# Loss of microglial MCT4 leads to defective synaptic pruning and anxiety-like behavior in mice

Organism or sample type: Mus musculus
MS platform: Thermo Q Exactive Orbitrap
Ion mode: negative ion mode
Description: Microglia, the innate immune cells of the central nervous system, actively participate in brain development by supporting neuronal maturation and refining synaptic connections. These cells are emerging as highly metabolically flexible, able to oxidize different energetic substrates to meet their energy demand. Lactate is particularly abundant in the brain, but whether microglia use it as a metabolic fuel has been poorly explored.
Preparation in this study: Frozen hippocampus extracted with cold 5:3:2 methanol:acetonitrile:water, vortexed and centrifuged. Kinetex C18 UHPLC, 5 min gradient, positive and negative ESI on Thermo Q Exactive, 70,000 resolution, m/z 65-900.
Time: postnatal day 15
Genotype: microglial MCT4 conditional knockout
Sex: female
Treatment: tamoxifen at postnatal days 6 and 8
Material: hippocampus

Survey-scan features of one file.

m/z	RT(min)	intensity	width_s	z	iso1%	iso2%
415.306	2.77	2.5e4	3	-	-	-
552.273	2.79	4.6e4	4	1	34	-
767.544	2.79	4.0e4	33	-	-	-
819.594	2.79	6.9e3	32	-	-	-
777.550	2.79	5.1e3	12	-	-	-
700.528	2.79	3.9e3	9	-	-	-
197.082	2.79	3.8e3	8	-	-	-
259.119	2.79	3.8e3	4	-	-	-
817.578	2.80	4.8e3	9	-	-	-
393.286	2.80	4.8e3	11	-	-	-
156.997	2.80	4.5e3	5	-	-	-
111.007	2.80	3.5e3	9	-	-	-
791.564	2.81	1.4e4	22	1	52	-
154.027	2.81	5.2e3	7	-	-	-
127.075	2.81	4.9e3	5	-	-	-
236.971	2.81	4.7e3	24	-	-	-
171.138	2.81	4.2e3	12	-	-	-
176.057	2.81	3.4e3	4	-	-	-
309.174	2.81	3.4e3	6	-	-	-
116.971	2.81	5.0e3	15	-	-	-
132.953	2.81	4.2e3	15	-	-	-
100.002	2.81	4.2e3	4	-	-	-
487.379	2.82	5.2e3	4	-	-	-
103.016	2.83	2.0e4	3	-	-	-
391.287	2.85	6.6e3	8	-	-	-
121.028	2.86	3.6e4	3	-	-	-
85.028	2.87	4.1e3	13	-	-	-
164.020	2.87	3.7e3	5	-	-	-
582.377	2.87	3.4e3	7	-	-	-
556.303	2.88	7.8e3	3	-	-	-
237.098	2.88	5.0e3	15	-	-	-
99.044	2.88	4.9e3	36	-	-	-
213.149	2.88	4.5e3	5	-	-	-
313.165	2.88	4.3e3	18	-	-	-
369.258	2.88	3.8e3	5	-	-	-
242.220	2.88	3.6e3	3	-	-	-
524.278	2.89	1.3e4	10	-	-	-
375.313	2.89	3.9e3	5	-	-	-
143.107	2.90	4.4e3	4	-	-	-
172.070	2.92	4.2e3	6	-	-	-
844.548	2.92	3.4e3	4	-	-	-
103.016	2.93	2.1e4	7	-	-	-
528.272	2.93	1.2e4	7	-	-	-
126.029	2.93	7.1e3	8	-	-	-
148.033	2.93	6.8e3	11	-	-	-
688.580	2.93	6.8e3	35	-	-	-
794.571	2.93	6.8e3	47	-	-	-
72.992	2.93	6.2e3	13	-	-	-
642.573	2.93	3.8e3	3	-	-	-
301.238	2.93	6.0e4	1	-	-	-
357.280	2.93	4.0e4	2	-	-	-
392.283	2.93	3.1e4	30	-	-	-
199.037	2.93	7.0e3	9	-	-	-
101.023	2.93	6.9e3	16	-	-	-
229.084	2.93	4.8e3	5	-	-	-
729.625	2.94	3.1e4	2	1	57	-
561.436	2.94	1.5e4	2	-	-	-
495.318	2.94	9.4e3	2	-	-	-
121.028	2.96	3.3e4	6	-	-	-
125.899	2.96	1.2e4	8	-	-	-
204.088	2.96	7.4e3	12	-	-	-
736.492	2.97	5.1e3	12	-	-	-
377.236	2.97	8.8e4	2	1	19	-
443.356	2.97	2.2e4	2	-	-	-
106.036	2.97	1.4e4	9	-	-	-
169.038	2.97	9.4e3	7	-	-	-
146.022	2.97	8.9e3	4	-	-	-
132.006	2.97	8.6e3	11	-	-	-
160.014	2.97	8.4e3	8	-	-	-
128.024	2.97	8.3e3	15	-	-	-
154.027	2.97	8.3e3	6	-	-	-
363.250	2.97	8.3e3	3	-	-	-
194.046	2.97	8.1e3	13	-	-	-
210.041	2.97	7.0e3	9	-	-	-
187.025	2.97	5.6e3	11	-	-	-
179.056	2.97	5.3e3	4	-	-	-
327.254	2.98	3.1e4	2	-	-	-
317.225	2.98	3.0e4	2	-	-	-
755.640	2.98	1.5e4	2	-	-	-
239.092	2.99	6.9e3	24	-	-	-
297.243	2.99	4.6e3	3	-	-	-
239.059	3.00	8.5e3	6	-	-	-
156.000	3.00	6.6e3	8	-	-	-
763.510	3.00	4.7e3	7	-	-	-
97.578	3.00	3.5e3	4	-	-	-
241.108	3.01	6.0e3	56	-	-	-
536.380	3.02	2.2e4	25	-	-	-
704.567	3.02	8.3e3	13	-	-	-
197.082	3.02	6.4e3	11	-	-	-
165.019	3.02	6.0e3	7	-	-	-
122.054	3.02	5.8e3	8	-	-	-
369.268	3.02	5.6e3	11	-	-	-
250.084	3.02	5.5e3	2	-	-	-
521.390	3.02	5.4e3	5	-	-	-
172.070	3.02	5.4e3	4	-	-	-
251.105	3.02	5.2e3	5	-	-	-
156.990	3.02	4.9e3	4	-	-	-
85.028	3.02	4.8e3	4	-	-	-
637.559	3.03	8.1e3	2	-	-	-
221.067	3.03	4.7e3	4	-	-	-
103.016	3.05	2.6e4	3	-	-	-
106.036	3.05	2.0e4	3	-	-	-
110.974	3.05	5.6e3	15	-	-	-
213.149	3.05	4.5e3	5	-	-	-
94.924	3.05	4.3e3	6	-	-	-
121.028	3.06	4.8e4	7	-	-	-
180.033	3.06	3.5e4	13	-	-	-
168.988	3.06	2.6e4	42	-	-	-
125.899	3.06	1.2e4	5	-	-	-
237.098	3.06	7.0e3	18	-	-	-
161.913	3.06	6.0e3	6	-	-	-
228.088	3.06	5.9e3	4	-	-	-
207.011	3.06	5.9e3	7	-	-	-
143.106	3.06	5.0e3	2	-	-	-
136.990	3.06	5.6e3	26	-	-	-
227.041	3.06	4.6e3	5	-	-	-
97.064	3.07	5.7e3	6	-	-	-
271.119	3.07	4.7e3	6	-	-	-
389.330	3.08	3.0e4	43	-	-	-
536.406	3.08	9.5e3	17	-	-	-
369.268	3.08	5.9e3	9	-	-	-
768.514	3.08	5.4e3	5	-	-	-
169.086	3.08	5.2e3	4	-	-	-
375.318	3.08	5.1e3	4	-	-	-
125.059	3.08	4.7e3	4	-	-	-
269.248	3.09	8.4e4	3	1	16	-
276.029	3.09	6.4e3	15	-	-	-
115.075	3.09	6.1e3	10	-	-	-
126.030	3.09	5.3e3	2	-	-	-
213.076	3.11	5.7e3	17	-	-	-
791.538	3.11	1.2e4	14	-	-	-
211.037	3.11	6.9e3	3	-	-	-
92.032	3.11	6.9e3	18	-	-	-
200.021	3.11	6.1e3	4	-	-	-
237.053	3.11	5.8e3	5	-	-	-
169.026	3.11	5.7e3	3	-	-	-
100.014	3.11	5.7e3	4	-	-	-
844.547	3.11	5.3e3	4	-	-	-
248.581	3.11	4.8e3	5	-	-	-
818.530	3.12	8.4e3	9	-	-	-
611.329	3.12	6.4e3	4	-	-	-
134.864	3.12	6.3e3	19	-	-	-
298.156	3.12	6.2e3	7	-	-	-
642.573	3.12	5.5e3	5	-	-	-
579.357	3.12	5.5e3	12	-	-	-
313.165	3.12	5.1e3	10	-	-	-
154.027	3.13	1.1e4	11	-	-	-
208.062	3.13	7.3e3	6	-	-	-
187.025	3.13	6.4e3	8	-	-	-
240.100	3.13	6.4e3	6	-	-	-
193.026	3.13	6.0e3	2	-	-	-
239.068	3.14	8.1e3	5	-	-	-
139.025	3.14	7.0e3	3	-	-	-
235.073	3.14	6.3e3	6	-	-	-
145.998	3.14	6.1e3	4	-	-	-
172.038	3.14	5.7e3	3	-	-	-
121.028	3.15	4.7e4	8	-	-	-
814.539	3.15	1.4e4	20	1	48	-
125.899	3.15	1.3e4	6	-	-	-
537.382	3.15	9.7e3	22	-	-	-
844.605	3.15	7.1e3	6	-	-	-
450.296	3.15	7.0e3	11	-	-	-
227.092	3.15	7.0e3	7	-	-	-
115.002	3.15	6.8e3	3	-	-	-
171.138	3.15	5.6e3	5	-	-	-
197.046	3.15	8.2e3	5	-	-	-
393.277	3.16	5.1e4	2	-	-	-
587.339	3.16	2.8e4	21	-	-	-
790.535	3.16	2.5e4	17	-	-	-
395.274	3.16	1.5e4	2	-	-	-
742.539	3.16	8.9e3	11	-	-	-
156.019	3.16	8.5e3	10	-	-	-
389.268	3.16	7.1e3	11	-	-	-
127.896	3.16	7.1e3	49	-	-	-
843.549	3.16	6.9e3	22	-	-	-
129.044	3.16	6.7e3	5	-	-	-
125.059	3.16	6.1e3	5	-	-	-
612.385	3.16	5.6e3	4	-	-	-
333.280	3.17	3.6e4	2	-	-	-
180.033	3.17	3.0e4	7	-	-	-
589.336	3.17	1.4e4	6	-	-	-
419.151	3.17	1.1e4	17	-	-	-
120.043	3.17	1.1e4	38	-	-	-
266.116	3.17	9.6e3	38	-	-	-
255.087	3.17	9.4e3	18	-	-	-
369.258	3.17	7.6e3	10	-	-	-
240.076	3.17	7.5e3	3	-	-	-
229.108	3.17	7.3e3	24	-	-	-
307.194	3.17	7.0e3	14	-	-	-
172.051	3.17	6.9e3	3	-	-	-
80.915	3.17	6.8e3	19	-	-	-
78.917	3.17	6.6e3	5	-	-	-
99.044	3.17	6.4e3	7	-	-	-
228.088	3.17	6.1e3	6	-	-	-
297.243	3.17	5.3e3	4	-	-	-
219.175	3.17	5.2e3	3	-	-	-
113.034	3.17	5.0e3	4	-	-	-
269.248	3.18	9.1e4	2	1	19	-
149.082	3.18	6.1e3	4	-	-	-
110.043	3.18	5.4e3	6	-	-	-
151.061	3.18	5.3e3	3	-	-	-
85.028	3.18	5.3e3	3	-	-	-
167.020	3.19	4.3e3	3	-	-	-
125.899	3.19	1.1e4	2	-	-	-
295.264	3.21	9.5e3	2	-	-	-
359.295	3.23	2.3e4	2	-	-	-
201.041	3.24	6.3e3	6	-	-	-
279.233	3.24	6.1e3	5	-	-	-
210.041	3.24	7.8e3	14	-	-	-
118.003	3.25	9.1e4	6	-	-	-
132.019	3.25	7.0e4	6	-	-	-
107.011	3.25	4.7e4	6	-	-	-
157.014	3.25	2.4e4	7	-	-	-
131.011	3.25	2.0e4	4	-	-	-
169.026	3.25	7.7e3	6	-	-	-
172.062	3.27	8.1e4	22	1	8	-
146.071	3.27	3.1e4	35	-	-	-
150.066	3.27	2.9e4	35	-	-	-
174.077	3.27	2.4e4	22	-	-	-
146.054	3.27	2.3e4	18	-	-	-
187.073	3.27	1.6e4	22	-	-	-
137.045	3.27	1.5e4	12	-	-	-
133.059	3.27	1.2e4	28	-	-	-
214.073	3.27	1.2e4	29	-	-	-
240.100	3.27	9.8e3	29	-	-	-
235.073	3.27	8.2e3	24	-	-	-
123.006	3.27	7.8e3	5	-	-	-
243.100	3.27	7.6e3	10	-	-	-
135.055	3.27	7.5e3	40	-	-	-
148.070	3.27	6.5e3	8	-	-	-
94.028	3.27	5.9e3	4	-	-	-
143.035	3.28	9.2e4	6	-	-	-
159.030	3.28	9.1e4	6	-	-	-
145.014	3.28	8.0e4	6	-	-	-
171.066	3.28	7.5e4	30	-	-	-
170.046	3.28	7.4e4	6	-	-	-
161.046	3.28	6.9e4	6	-	-	-
155.035	3.28	6.5e4	7	-	-	-
144.019	3.28	5.8e4	6	-	-	-
156.030	3.28	5.6e4	6	-	-	-
158.046	3.28	5.5e4	18	-	-	-
174.041	3.28	5.4e4	6	-	-	-
142.015	3.28	5.1e4	6	-	-	-
184.062	3.28	5.0e4	18	-	-	-
136.050	3.28	5.0e4	37	-	-	-
146.035	3.28	4.8e4	7	-	-	-
182.046	3.28	4.7e4	6	-	-	-
149.046	3.28	4.7e4	12	-	-	-
130.027	3.28	4.1e4	7	-	-	-
142.040	3.28	3.9e4	15	-	-	-
146.046	3.28	3.8e4	6	-	-	-
186.041	3.28	3.6e4	6	-	-	-
168.030	3.28	3.6e4	6	-	-	-
171.030	3.28	3.4e4	6	-	-	-
169.051	3.28	3.1e4	22	-	-	-
188.057	3.28	3.1e4	6	-	-	-
197.057	3.28	3.1e4	6	-	-	-
136.014	3.28	3.0e4	7	-	-	-
172.025	3.28	3.0e4	6	-	-	-
198.041	3.28	3.0e4	6	-	-	-
158.035	3.28	2.9e4	7	-	-	-
161.082	3.28	2.9e4	29	-	-	-
175.061	3.28	2.9e4	22	-	-	-
133.998	3.28	2.7e4	6	-	-	-
144.030	3.28	2.4e4	6	-	-	-
211.073	3.28	2.4e4	18	-	-	-
200.057	3.28	2.4e4	11	-	-	-
150.030	3.28	2.4e4	7	-	-	-
167.035	3.28	2.3e4	6	-	-	-
156.055	3.28	2.3e4	18	-	-	-
121.039	3.28	2.2e4	15	-	-	-
140.024	3.28	2.2e4	7	-	-	-
184.025	3.28	2.1e4	6	-	-	-
160.025	3.28	2.0e4	15	-	-	-
202.073	3.28	1.9e4	21	-	-	-
158.010	3.28	1.9e4	11	-	-	-
195.041	3.28	1.9e4	6	-	-	-
135.019	3.28	1.8e4	7	-	-	-
129.032	3.28	1.8e4	7	-	-	-
223.073	3.28	1.7e4	7	-	-	-
162.041	3.28	1.7e4	7	-	-	-
162.066	3.28	1.7e4	28	-	-	-
121.003	3.28	1.6e4	6	-	-	-
213.052	3.28	1.6e4	5	-	-	-
151.025	3.28	1.6e4	5	-	-	-
169.038	3.28	1.6e4	7	-	-	-
161.009	3.28	1.5e4	11	-	-	-
190.036	3.28	1.5e4	7	-	-	-
154.027	3.28	1.5e4	27	-	-	-
185.057	3.28	1.5e4	11	-	-	-
162.030	3.28	1.5e4	6	-	-	-
148.025	3.28	1.5e4	6	-	-	-
132.006	3.28	1.5e4	23	-	-	-
202.036	3.28	1.4e4	20	-	-	-
164.045	3.28	1.3e4	37	-	-	-
227.068	3.28	1.3e4	14	-	-	-
221.057	3.28	1.2e4	4	-	-	-
199.036	3.28	1.2e4	18	-	-	-
189.041	3.28	1.2e4	19	-	-	-
211.037	3.28	1.1e4	10	-	-	-
145.027	3.28	1.1e4	10	-	-	-
160.038	3.28	1.1e4	23	-	-	-
207.042	3.28	1.1e4	29	-	-	-
225.052	3.28	1.1e4	18	-	-	-
223.037	3.28	9.9e3	20	-	-	-
126.029	3.28	9.5e3	29	-	-	-
197.046	3.28	9.3e3	6	-	-	-
203.056	3.28	9.0e3	9	-	-	-
204.052	3.28	8.6e3	14	-	-	-
236.069	3.28	8.5e3	12	-	-	-
109.022	3.28	8.2e3	3	-	-	-
237.053	3.28	8.1e3	5	-	-	-
251.105	3.28	7.8e3	5	-	-	-
118.022	3.28	7.7e3	4	-	-	-
191.093	3.28	7.7e3	17	-	-	-
167.020	3.28	7.7e3	11	-	-	-
188.020	3.28	7.5e3	4	-	-	-
193.026	3.28	7.4e3	8	-	-	-
222.053	3.28	7.4e3	7	-	-	-
113.034	3.28	7.3e3	5	-	-	-
250.084	3.28	7.1e3	15	-	-	-
176.020	3.28	7.1e3	4	-	-	-
224.057	3.28	7.1e3	5	-	-	-
173.033	3.28	7.1e3	6	-	-	-
179.056	3.28	6.9e3	11	-	-	-
151.061	3.28	6.5e3	6	-	-	-
216.052	3.28	6.2e3	10	-	-	-
128.011	3.29	2.6e4	10	-	-	-
209.057	3.29	2.0e4	11	-	-	-
132.030	3.29	2.0e4	7	-	-	-
183.041	3.29	1.9e4	5	-	-	-
166.015	3.29	1.7e4	11	-	-	-
119.060	3.29	1.6e4	18	-	-	-
194.046	3.29	1.6e4	8	-	-	-
155.022	3.29	1.4e4	4	-	-	-
171.041	3.29	1.1e4	36	-	-	-
264.100	3.29	1.0e4	23	-	-	-
238.084	3.29	9.8e3	29	-	-	-
367.215	3.29	8.3e3	18	-	-	-
154.040	3.29	8.1e3	16	-	-	-
187.081	3.29	7.8e3	5	-	-	-
129.044	3.29	7.4e3	10	-	-	-
240.076	3.29	7.1e3	16	-	-	-
451.324	3.29	7.0e3	25	-	-	-
98.011	3.29	2.6e4	7	-	-	-
121.059	3.29	1.3e4	7	-	-	-
178.061	3.29	1.2e4	29	-	-	-
105.019	3.29	9.2e3	13	-	-	-
195.067	3.29	9.0e3	23	-	-	-
139.025	3.29	6.7e3	15	-	-	-
69.008	3.30	9.3e4	6	-	-	-
100.998	3.30	8.5e4	2	-	-	-
94.003	3.30	7.7e4	2	-	-	-
80.000	3.30	7.3e4	5	-	-	-
97.003	3.30	6.8e4	5	-	-	-
66.008	3.30	6.8e4	7	-	-	-
89.013	3.30	6.7e4	5	-	-	-
102.008	3.30	6.6e4	6	-	-	-
65.997	3.30	5.5e4	2	-	-	-
103.016	3.30	5.2e4	6	-	-	-
82.039	3.30	4.6e4	26	-	-	-
123.030	3.30	4.2e4	6	-	-	-
109.003	3.30	3.5e4	6	-	-	-
121.014	3.30	3.4e4	5	-	-	-
163.025	3.30	3.3e4	6	-	-	-
121.998	3.30	3.2e4	7	-	-	-
123.019	3.30	3.1e4	6	-	-	-
111.018	3.30	3.1e4	6	-	-	-
115.013	3.30	2.3e4	6	-	-	-
98.034	3.30	2.3e4	7	-	-	-
148.014	3.30	2.0e4	5	-	-	-
82.016	3.30	1.8e4	5	-	-	-
114.008	3.30	1.5e4	6	-	-	-
104.011	3.30	1.5e4	10	-	-	-
177.041	3.30	1.4e4	10	-	-	-
85.003	3.30	1.3e4	7	-	-	-
109.998	3.30	1.3e4	5	-	-	-
191.056	3.30	8.3e3	8	-	-	-
133.027	3.30	7.8e3	8	-	-	-
135.038	3.30	7.8e3	9	-	-	-
193.072	3.30	6.6e3	4	-	-	-
84.019	3.31	6.5e3	14	-	-	-
121.028	3.32	4.1e4	7	-	-	-
125.899	3.33	1.8e4	8	-	-	-
212.978	3.33	1.5e4	35	-	-	-
306.200	3.33	1.0e4	45	-	-	-
122.054	3.33	8.6e3	13	-	-	-
74.023	3.33	7.3e3	15	-	-	-
450.296	3.33	6.7e3	3	-	-	-
369.267	3.33	6.2e3	7	-	-	-
427.321	3.34	7.0e3	3	-	-	-
315.145	3.34	4.7e3	4	-	-	-
199.097	3.35	7.4e3	31	-	-	-
173.065	3.35	7.3e3	14	-	-	-
768.546	3.35	6.5e3	6	-	-	-
201.052	3.35	6.2e3	3	-	-	-
237.053	3.35	6.0e3	8	-	-	-
227.092	3.35	5.7e3	4	-	-	-
207.011	3.35	4.7e3	3	-	-	-
158.071	3.36	1.2e4	22	-	-	-
